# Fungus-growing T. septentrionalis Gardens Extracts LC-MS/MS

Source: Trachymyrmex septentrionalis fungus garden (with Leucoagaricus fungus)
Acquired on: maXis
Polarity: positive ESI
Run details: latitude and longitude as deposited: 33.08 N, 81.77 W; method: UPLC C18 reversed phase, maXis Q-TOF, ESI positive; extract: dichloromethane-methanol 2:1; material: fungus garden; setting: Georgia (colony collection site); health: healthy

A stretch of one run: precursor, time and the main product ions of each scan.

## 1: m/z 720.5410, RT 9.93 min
m=216.1369 h=7
m=234.1443 h=6
m=260.1265 h=5
m=262.1463 h=4
m=278.1366 h=18
m=280.1476 h=4
m=306.1288 h=4
m=324.1403 h=14
m=325.1469 h=4
m=338.1589 h=5
m=342.1471 h=4
m=346.2668 h=4
m=384.1595 h=4
m=390.2613 h=8
m=392.2812 h=5
m=436.2694 h=15
m=450.2852 h=5
m=452.3015 h=6
m=454.2776 h=6
m=496.2870 h=16
m=497.2905 h=10
m=548.3902 h=8
m=566.3972 h=4
m=608.4108 h=52
m=609.4254 h=22
m=660.5137 h=5
m=717.4511 h=4
m=720.5388 h=100

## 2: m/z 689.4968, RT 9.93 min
m=111.1091 h=6
m=179.1079 h=5
m=208.1064 h=5
m=209.0875 h=4
m=240.0545 h=7
m=252.0426 h=6
m=253.1168 h=5
m=259.1791 h=8
m=277.2243 h=4
m=297.1349 h=6
m=305.1953 h=5
m=308.1671 h=6
m=342.0328 h=5
m=343.0105 h=4
m=355.1396 h=4
m=447.2408 h=6
m=449.2597 h=4
m=465.2628 h=18
m=577.2670 h=8
m=577.3747 h=26
m=578.2912 h=4
m=578.3840 h=11
m=578.4269 h=7
m=579.3726 h=10
m=581.4274 h=5
m=604.9940 h=6
m=686.4992 h=7
m=689.5005 h=100

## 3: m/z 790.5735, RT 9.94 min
m=105.0719 h=15
m=136.0666 h=16
m=137.1286 h=12
m=173.1268 h=11
m=184.0702 h=14
m=219.1702 h=12
m=263.2317 h=11
m=334.2085 h=11
m=350.2131 h=15
m=360.1396 h=11
m=369.2244 h=12
m=376.1746 h=14
m=460.2935 h=14
m=517.8193 h=12
m=532.3096 h=11
m=549.4177 h=11
m=575.3748 h=11
m=575.4364 h=12
m=575.4965 h=47
m=576.5044 h=25
m=619.4336 h=11
m=678.4527 h=20
m=706.9125 h=11
m=725.5881 h=12
m=786.5817 h=19
m=787.5797 h=26
m=788.5815 h=46
m=790.5791 h=100

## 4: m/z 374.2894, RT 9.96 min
m=117.9680 h=100
m=124.0952 h=75
m=147.9722 h=57
m=149.0261 h=89
m=183.0931 h=81
m=235.1551 h=60
m=317.1920 h=59
m=372.1981 h=59

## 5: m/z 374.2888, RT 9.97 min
m=114.0440 h=5
m=117.9552 h=8
m=133.9015 h=7
m=149.0111 h=4
m=150.0349 h=5
m=178.9954 h=7
m=247.1584 h=5
m=290.8109 h=7
m=312.0037 h=6
m=315.1383 h=7
m=374.2834 h=100

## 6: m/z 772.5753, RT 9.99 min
m=115.9641 h=6
m=184.0505 h=6
m=184.0730 h=10
m=194.1236 h=11
m=203.0819 h=6
m=205.1170 h=5
m=207.1345 h=14
m=222.1677 h=9
m=267.1842 h=7
m=281.0481 h=6
m=293.1924 h=7
m=294.1299 h=8
m=308.9960 h=5
m=335.1205 h=7
m=335.2231 h=52
m=336.2262 h=20
m=349.2314 h=7
m=391.2393 h=7
m=391.2855 h=50
m=424.2694 h=8
m=505.0000 h=7
m=519.3799 h=11
m=545.2570 h=7
m=575.4160 h=10
m=575.4825 h=7
m=576.6101 h=7
m=715.5645 h=5
m=772.5710 h=100

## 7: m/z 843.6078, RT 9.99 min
m=95.0801 h=34
m=108.0561 h=50
m=121.0521 h=36
m=168.0044 h=44
m=181.0477 h=34
m=219.1771 h=35
m=235.1276 h=38
m=269.8937 h=47
m=277.2407 h=33
m=305.1497 h=67
m=324.1994 h=33
m=325.1878 h=33
m=332.1075 h=33
m=473.1865 h=56
m=483.4795 h=39
m=563.2028 h=52
m=691.5577 h=40
m=692.6051 h=45
m=720.5362 h=41
m=740.9270 h=33
m=761.6728 h=38
m=783.5555 h=46
m=783.6265 h=73
m=783.6670 h=35
m=786.6631 h=35
m=789.4390 h=40
m=840.8380 h=39
m=843.5957 h=100

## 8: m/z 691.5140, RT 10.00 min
m=131.0336 h=1
m=167.0594 h=1
m=175.1096 h=1
m=175.1527 h=1
m=317.1620 h=1
m=337.1285 h=1
m=353.1181 h=1
m=414.9774 h=1
m=449.2489 h=3
m=465.2395 h=3
m=466.2304 h=1
m=467.1966 h=1
m=467.2509 h=3
m=468.2574 h=1
m=468.2825 h=2
m=477.7629 h=1
m=577.2791 h=2
m=577.3745 h=6
m=577.4386 h=1
m=578.3744 h=2
m=579.3179 h=3
m=579.3962 h=21
m=580.3895 h=5
m=581.3913 h=2
m=689.3599 h=1
m=689.4048 h=2
m=689.5004 h=29
m=691.5167 h=100

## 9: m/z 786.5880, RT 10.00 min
m=95.0874 h=8
m=109.0920 h=5
m=117.0715 h=5
m=119.0799 h=4
m=143.0641 h=5
m=151.1417 h=6
m=184.0722 h=32
m=281.1115 h=4
m=309.1317 h=4
m=327.2080 h=4
m=562.3298 h=6
m=575.4849 h=12
m=575.5372 h=14
m=576.5012 h=6
m=576.5426 h=7
m=672.4314 h=8
m=673.4826 h=5
m=674.3212 h=4
m=674.4555 h=25
m=674.5107 h=8
m=675.4606 h=8
m=730.5483 h=4
m=784.3397 h=5
m=784.4589 h=8
m=784.5577 h=13
m=784.6078 h=14
m=784.6646 h=5
m=786.5794 h=100

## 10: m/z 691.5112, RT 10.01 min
m=105.0757 h=6
m=135.1114 h=5
m=153.0239 h=4
m=162.1305 h=4
m=163.0842 h=4
m=170.0544 h=4
m=253.1019 h=6
m=336.1410 h=4
m=337.1400 h=7
m=465.2461 h=8
m=467.2629 h=16
m=468.2575 h=5
m=505.3052 h=6
m=575.4826 h=8
m=577.2614 h=5
m=577.3733 h=37
m=578.3621 h=9
m=578.4084 h=8
m=579.3885 h=91
m=580.3552 h=8
m=580.3947 h=47
m=581.3592 h=6
m=581.3982 h=6
m=597.4985 h=7
m=606.0133 h=5
m=609.9122 h=4
m=689.4303 h=23
m=689.5087 h=100

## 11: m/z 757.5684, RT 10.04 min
m=119.9553 h=2
m=184.0774 h=6
m=185.0752 h=4
m=191.1419 h=2
m=214.1161 h=2
m=263.0340 h=2
m=320.1146 h=5
m=404.2433 h=2
m=431.2537 h=6
m=432.2248 h=3
m=432.2471 h=3
m=433.2427 h=4
m=500.3776 h=3
m=515.3137 h=4
m=515.3813 h=14
m=516.3823 h=4
m=533.3460 h=2
m=543.3793 h=3
m=545.3627 h=2
m=575.5084 h=3
m=599.4884 h=2
m=601.4505 h=2
m=606.3708 h=3
m=645.4391 h=15
m=645.5668 h=2
m=646.4478 h=6
m=691.5114 h=4
m=757.5745 h=100

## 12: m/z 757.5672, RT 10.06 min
m=109.0980 h=6
m=177.0273 h=4
m=184.0719 h=23
m=192.1481 h=5
m=207.0985 h=5
m=229.0997 h=5
m=264.0888 h=4
m=319.1361 h=5
m=371.2461 h=5
m=376.2473 h=6
m=423.1263 h=4
m=431.2626 h=9
m=432.2463 h=6
m=497.0895 h=5
m=515.3774 h=5
m=516.3563 h=10
m=543.3712 h=5
m=575.4918 h=6
m=599.5166 h=5
m=601.4536 h=5
m=645.4676 h=9
m=646.4285 h=6
m=673.5262 h=4
m=690.5028 h=5
m=691.5164 h=5
m=692.4984 h=7
m=755.5289 h=6
m=757.5726 h=100

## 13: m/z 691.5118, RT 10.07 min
m=353.1234 h=3
m=465.2417 h=10
m=466.2431 h=3
m=467.2587 h=6
m=533.3749 h=2
m=577.3693 h=40
m=578.3738 h=14
m=579.3778 h=14
m=580.3853 h=5
m=581.3972 h=4
m=689.4930 h=84
m=691.5063 h=100

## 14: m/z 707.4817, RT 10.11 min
m=109.0973 h=15
m=138.9990 h=15
m=139.1106 h=15
m=149.1303 h=18
m=158.9868 h=21
m=161.1310 h=26
m=184.1389 h=14
m=215.0286 h=16
m=251.1864 h=17
m=280.3112 h=17
m=305.1974 h=14
m=307.1932 h=24
m=322.1641 h=13
m=325.2016 h=13
m=397.1550 h=14
m=399.4008 h=15
m=439.2347 h=15
m=493.3860 h=13
m=503.4586 h=13
m=512.3014 h=15
m=533.3777 h=20
m=544.9911 h=13
m=593.4175 h=31
m=607.4008 h=13
m=639.4923 h=97
m=640.4960 h=52
m=641.5108 h=17
m=705.5273 h=100

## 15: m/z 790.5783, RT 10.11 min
m=95.0742 h=4
m=173.0348 h=4
m=184.0661 h=6
m=185.0795 h=5
m=207.1022 h=5
m=225.0916 h=4
m=233.0799 h=3
m=245.2285 h=7
m=261.0755 h=3
m=263.2324 h=5
m=279.0874 h=10
m=323.2177 h=4
m=436.2776 h=5
m=548.4089 h=8
m=548.4729 h=4
m=575.5067 h=54
m=576.5031 h=18
m=577.5225 h=11
m=644.3148 h=4
m=660.4882 h=4
m=674.4494 h=4
m=678.4638 h=9
m=679.4634 h=8
m=725.6635 h=5
m=786.5839 h=11
m=787.5743 h=7
m=788.5784 h=7
m=790.5841 h=100

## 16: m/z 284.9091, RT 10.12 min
m=115.9614 h=37
m=116.0982 h=16
m=116.9711 h=17
m=117.9638 h=19
m=118.9579 h=23
m=151.9492 h=19
m=192.8809 h=60
m=193.8715 h=14
m=194.8810 h=19
m=196.0000 h=19
m=202.8722 h=31
m=203.8632 h=23
m=208.8759 h=38
m=215.8850 h=28
m=217.8768 h=16
m=220.8635 h=35
m=226.9096 h=14
m=228.8931 h=38
m=230.8669 h=100
m=232.8558 h=17
m=232.8997 h=21
m=233.8988 h=61
m=234.8928 h=16
m=238.8799 h=61
m=246.9062 h=26
m=251.9115 h=19
m=258.8812 h=20
m=261.8906 h=31

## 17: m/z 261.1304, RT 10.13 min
m=128.9964 h=12
m=169.0910 h=12
m=174.1043 h=13
m=188.1051 h=9
m=197.9957 h=10
m=204.1453 h=7
m=225.9078 h=4
m=228.8953 h=10
m=261.1325 h=100

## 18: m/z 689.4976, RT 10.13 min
m=115.0776 h=7
m=115.9602 h=7
m=137.9770 h=6
m=173.0842 h=6
m=177.0006 h=6
m=241.0667 h=5
m=319.2176 h=6
m=349.2613 h=6
m=378.0623 h=6
m=382.0833 h=6
m=449.2658 h=6
m=465.2020 h=7
m=465.2532 h=11
m=482.9984 h=5
m=528.9976 h=5
m=577.2796 h=5
m=577.3717 h=24
m=577.4485 h=7
m=578.3809 h=5
m=579.3836 h=9
m=580.3824 h=5
m=589.5065 h=5
m=615.1146 h=6
m=656.4584 h=5
m=686.1402 h=5
m=687.1620 h=5
m=687.4348 h=6
m=689.5013 h=100

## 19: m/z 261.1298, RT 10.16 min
m=116.9662 h=5
m=161.0697 h=5
m=184.0303 h=3
m=184.0894 h=11
m=190.8565 h=7
m=202.0897 h=6
m=202.8626 h=8
m=205.1077 h=5
m=245.1720 h=7
m=261.1283 h=100

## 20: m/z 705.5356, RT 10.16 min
m=217.1240 h=30
m=232.0947 h=17
m=245.1275 h=18
m=263.1317 h=15
m=276.1593 h=20
m=278.8233 h=14
m=279.1912 h=30
m=286.1459 h=64
m=287.1424 h=42
m=304.1560 h=53
m=305.1548 h=17
m=322.1666 h=66
m=323.1650 h=34
m=332.1529 h=34
m=350.1581 h=57
m=359.2555 h=15
m=434.2876 h=49
m=449.3780 h=24
m=462.2736 h=30
m=463.2805 h=25
m=533.3853 h=14
m=574.4041 h=16
m=591.3867 h=18
m=593.4175 h=27
m=639.4907 h=73
m=640.4955 h=16
m=645.5021 h=38
m=703.5157 h=100

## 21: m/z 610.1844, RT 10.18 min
m=147.0653 h=17
m=149.0424 h=17
m=167.0549 h=15
m=221.0842 h=36
m=222.0867 h=11
m=239.0970 h=58
m=266.9951 h=18
m=268.0008 h=9
m=281.0494 h=31
m=285.0104 h=49
m=287.0002 h=6
m=299.0583 h=34
m=301.0741 h=6
m=327.2257 h=6
m=328.9405 h=5
m=343.0107 h=5
m=344.9403 h=7
m=355.0696 h=100
m=356.0707 h=20
m=357.0678 h=18
m=360.0156 h=5
m=400.9784 h=13
m=402.9895 h=7
m=415.0229 h=5
m=415.0478 h=5
m=418.9983 h=12
m=420.9952 h=7
m=489.0515 h=7

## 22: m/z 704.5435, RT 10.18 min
m=190.1227 h=28
m=240.1338 h=9
m=245.1153 h=17
m=263.1317 h=9
m=276.1538 h=9
m=281.1314 h=13
m=282.1630 h=8
m=286.1423 h=55
m=287.1502 h=19
m=304.1505 h=70
m=305.1628 h=12
m=322.1663 h=100
m=323.1599 h=16
m=323.1847 h=14
m=324.1726 h=12
m=350.1621 h=40
m=416.2689 h=11
m=417.2800 h=9
m=434.2841 h=51
m=435.2971 h=18
m=462.2857 h=35
m=463.2948 h=13
m=481.2981 h=8
m=574.4138 h=10
m=591.3876 h=15
m=592.4286 h=9
m=639.4926 h=23
m=704.5364 h=57

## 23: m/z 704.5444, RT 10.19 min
m=176.1046 h=10
m=188.1086 h=17
m=190.1217 h=52
m=191.1222 h=7
m=217.1242 h=8
m=227.1097 h=8
m=245.1177 h=37
m=246.1247 h=11
m=258.1491 h=8
m=276.1600 h=17
m=281.1379 h=9
m=286.1414 h=53
m=287.1512 h=15
m=304.1535 h=64
m=305.1604 h=20
m=322.1650 h=100
m=323.1703 h=16
m=350.1601 h=67
m=351.1622 h=10
m=416.2784 h=10
m=417.2700 h=9
m=434.2908 h=54
m=435.2954 h=15
m=462.2894 h=32
m=480.2876 h=11
m=546.4191 h=11
m=592.3955 h=10
m=704.5383 h=52

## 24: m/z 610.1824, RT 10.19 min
m=147.0617 h=9
m=149.0436 h=8
m=167.0595 h=13
m=221.0826 h=19
m=222.0878 h=8
m=239.0570 h=8
m=239.0957 h=33
m=240.0935 h=14
m=266.9963 h=39
m=267.9995 h=9
m=268.9724 h=8
m=281.0526 h=16
m=285.0136 h=42
m=286.0211 h=13
m=288.0092 h=7
m=299.0721 h=28
m=300.0571 h=13
m=301.0607 h=8
m=344.9801 h=8
m=355.0727 h=100
m=356.0702 h=50
m=357.0613 h=12
m=358.0644 h=7
m=400.9889 h=18
m=403.0134 h=6
m=415.0310 h=13
m=416.0345 h=6
m=606.3884 h=7

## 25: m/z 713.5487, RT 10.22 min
m=119.9526 h=9
m=151.1130 h=7
m=215.0340 h=6
m=226.0357 h=5
m=339.1678 h=11
m=391.2144 h=9
m=393.3120 h=5
m=407.0995 h=6
m=407.2605 h=9
m=412.2993 h=6
m=412.3356 h=6
m=433.3031 h=100
m=434.3137 h=33
m=451.3136 h=8
m=461.1919 h=6
m=546.3472 h=10
m=548.3098 h=5
m=553.3300 h=7
m=573.5044 h=7
m=575.4937 h=8
m=588.8785 h=5
m=696.5222 h=8
m=697.5286 h=7
m=710.0110 h=9
m=711.1442 h=16
m=711.3309 h=9
m=711.6954 h=6
m=713.5475 h=66

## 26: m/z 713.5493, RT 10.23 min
m=125.0929 h=7
m=151.9765 h=8
m=164.0019 h=7
m=176.0220 h=8
m=207.0373 h=8
m=230.0838 h=9
m=254.1989 h=7
m=271.2085 h=7
m=411.2793 h=7
m=417.0330 h=8
m=433.3074 h=100
m=434.3062 h=32
m=435.3180 h=7
m=440.8622 h=6
m=459.3318 h=7
m=461.2094 h=6
m=474.2268 h=7
m=524.8940 h=8
m=527.0837 h=10
m=547.2203 h=9
m=559.0073 h=8
m=575.4728 h=9
m=615.5026 h=7
m=645.4451 h=8
m=648.3599 h=7
m=651.9344 h=11
m=696.5188 h=9
m=713.5433 h=64

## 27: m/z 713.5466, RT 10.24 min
m=115.9636 h=7
m=120.9707 h=4
m=157.0956 h=5
m=165.1554 h=8
m=189.0026 h=5
m=195.0092 h=5
m=198.1343 h=4
m=221.1163 h=4
m=221.2153 h=4
m=260.8879 h=4
m=343.1643 h=4
m=376.0952 h=7
m=385.0591 h=5
m=433.3079 h=100
m=433.3695 h=5
m=434.3124 h=14
m=434.4627 h=6
m=435.3125 h=5
m=435.3525 h=6
m=519.1920 h=5
m=573.4913 h=7
m=589.8726 h=6
m=595.5489 h=5
m=669.0519 h=5
m=670.9869 h=5
m=709.5156 h=6
m=711.6551 h=6
m=713.5493 h=39

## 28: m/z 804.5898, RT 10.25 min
m=146.9784 h=20
m=151.1474 h=11
m=258.0086 h=9
m=291.3117 h=11
m=312.2421 h=9
m=463.3079 h=10
m=472.3524 h=9
m=504.0262 h=13
m=509.8272 h=16
m=541.1073 h=10
m=577.0169 h=9
m=589.5488 h=14
m=597.4788 h=10
m=599.4644 h=9
m=620.4656 h=10
m=622.0234 h=9
m=622.4891 h=15
m=648.4859 h=10
m=652.9448 h=15
m=661.4109 h=9
m=692.4890 h=9
m=717.4074 h=10
m=728.2665 h=10
m=744.5922 h=9
m=760.8715 h=9
m=802.6142 h=9
m=802.8769 h=22
m=804.5993 h=100

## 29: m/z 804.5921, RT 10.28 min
m=121.0602 h=7
m=146.9846 h=14
m=229.9071 h=6
m=264.2370 h=7
m=313.1052 h=7
m=355.0098 h=7
m=394.2018 h=5
m=400.9932 h=9
m=417.9854 h=6
m=423.1515 h=6
m=445.2824 h=6
m=459.3045 h=6
m=482.1408 h=6
m=517.3194 h=7
m=541.1240 h=5
m=581.3594 h=5
m=585.0436 h=5
m=590.5490 h=5
m=591.5715 h=11
m=599.5043 h=8
m=601.4928 h=8
m=619.4631 h=6
m=622.4991 h=5
m=623.4943 h=6
m=659.0165 h=5
m=692.5657 h=11
m=802.9011 h=13
m=804.5985 h=100

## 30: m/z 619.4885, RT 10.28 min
m=191.9552 h=4
m=212.9099 h=9
m=229.9214 h=4
m=248.9205 h=4
m=269.9375 h=6
m=275.9501 h=5
m=289.9402 h=5
m=329.9561 h=6
m=331.9590 h=5
m=333.9476 h=9
m=353.9576 h=5
m=393.9648 h=15
m=413.9797 h=5
m=415.9728 h=7
m=455.9835 h=17
m=457.0039 h=6
m=475.9990 h=21
m=477.9461 h=4
m=477.9911 h=32
m=478.9893 h=5
m=496.0046 h=5
m=505.3543 h=6
m=507.3633 h=7
m=540.0080 h=100
m=541.0098 h=10
m=558.0186 h=43
m=617.4698 h=17
m=619.4908 h=32
